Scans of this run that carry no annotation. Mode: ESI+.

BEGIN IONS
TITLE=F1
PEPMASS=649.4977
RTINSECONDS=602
177.1400 12
252.2668 17
253.2719 14
264.2679 97
268.1703 12
282.2804 15
335.2150 12
527.4086 17
587.4495 16
589.4601 17
589.4759 18
590.4771 12
647.4584 77
649.4980 100
END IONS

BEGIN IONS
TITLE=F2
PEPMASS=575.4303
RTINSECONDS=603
141.1255 18
177.0527 19
191.1073 16
205.1032 17
245.2315 18
282.2843 17
455.3847 22
513.3914 23
515.4052 25
516.4028 26
530.4313 21
572.4747 18
573.4494 18
575.4218 100
END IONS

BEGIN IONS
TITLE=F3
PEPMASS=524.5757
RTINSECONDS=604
196.1278 12
254.2809 27
270.2776 18
282.2810 36
283.2639 13
284.2742 11
300.2960 18
324.3625 15
464.5139 17
465.5229 28
481.2610 12
506.5320 16
522.5964 58
524.5734 100
END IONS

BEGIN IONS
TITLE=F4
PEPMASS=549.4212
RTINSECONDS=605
267.1544 37
282.2775 100
283.2788 23
296.3270 19
322.1985 31
378.3029 20
487.3716 28
488.3666 18
489.3942 26
492.5506 32
508.5457 33
547.3998 23
547.4384 38
549.4195 28
END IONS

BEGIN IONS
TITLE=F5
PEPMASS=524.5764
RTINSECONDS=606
226.2541 13
254.2827 22
268.3000 13
269.2559 13
270.2739 29
271.2789 12
282.2806 22
282.3158 23
283.2627 32
286.3095 16
464.5160 14
468.4400 14
522.5964 35
524.5775 100
END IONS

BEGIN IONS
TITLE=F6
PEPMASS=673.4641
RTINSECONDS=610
109.1042 10
111.1192 10
118.0920 9
119.0834 9
165.1160 14
167.0951 10
184.0700 100
251.2101 10
555.4327 13
615.4923 15
670.6190 9
671.4761 12
671.6058 10
673.4694 38
END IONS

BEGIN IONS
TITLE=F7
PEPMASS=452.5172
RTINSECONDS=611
111.0857 13
114.0594 13
121.1028 14
163.9622 12
187.0345 26
190.1027 11
226.2506 11
242.2953 13
270.3188 13
279.1168 12
294.3199 11
367.2486 11
450.5024 14
452.5193 100
END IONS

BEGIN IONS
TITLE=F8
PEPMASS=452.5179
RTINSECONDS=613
124.0873 12
135.1147 10
149.0211 9
183.0676 10
187.0363 23
214.2563 10
228.2735 17
242.2861 17
324.1581 9
341.3596 10
395.3878 9
434.3400 9
450.5012 10
452.5184 100
END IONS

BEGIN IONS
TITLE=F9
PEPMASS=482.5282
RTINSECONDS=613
123.1193 4
184.1989 4
226.2527 4
230.2511 4
254.2802 35
255.2872 9
258.2783 16
259.2757 5
286.3062 5
340.2890 4
436.4677 4
464.5192 11
465.5216 7
482.5295 100
END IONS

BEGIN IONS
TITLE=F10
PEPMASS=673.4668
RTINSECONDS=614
110.0406 11
123.1149 11
165.1130 15
166.0972 11
173.1281 11
184.0722 100
204.1220 11
473.4251 11
561.3375 13
617.5278 11
670.6101 16
671.4856 14
671.6066 23
673.4651 66
END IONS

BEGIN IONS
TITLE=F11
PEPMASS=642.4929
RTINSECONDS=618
163.0701 14
181.0474 14
193.0458 9
207.0628 10
209.0782 25
211.0571 21
213.0737 29
229.0699 13
235.0581 11
253.0683 100
254.0718 16
309.1291 16
327.1391 13
341.1921 9
END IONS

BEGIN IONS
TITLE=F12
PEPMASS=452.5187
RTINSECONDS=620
151.1133 3
165.1305 3
187.0349 18
188.0413 3
217.8244 3
224.2378 4
228.2561 3
281.3004 3
413.3557 3
450.2143 4
450.2565 4
450.2944 3
450.3989 5
452.5186 100
END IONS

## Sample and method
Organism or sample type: Homo sapiens
Acquired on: maXis
Clinical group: cystic fibrosis
Dose: pH 5
Treatment: culture in medium at set pH
Material: cystic fibrosis sputum
Dataset: WinCF pH Experiment Dec 2015
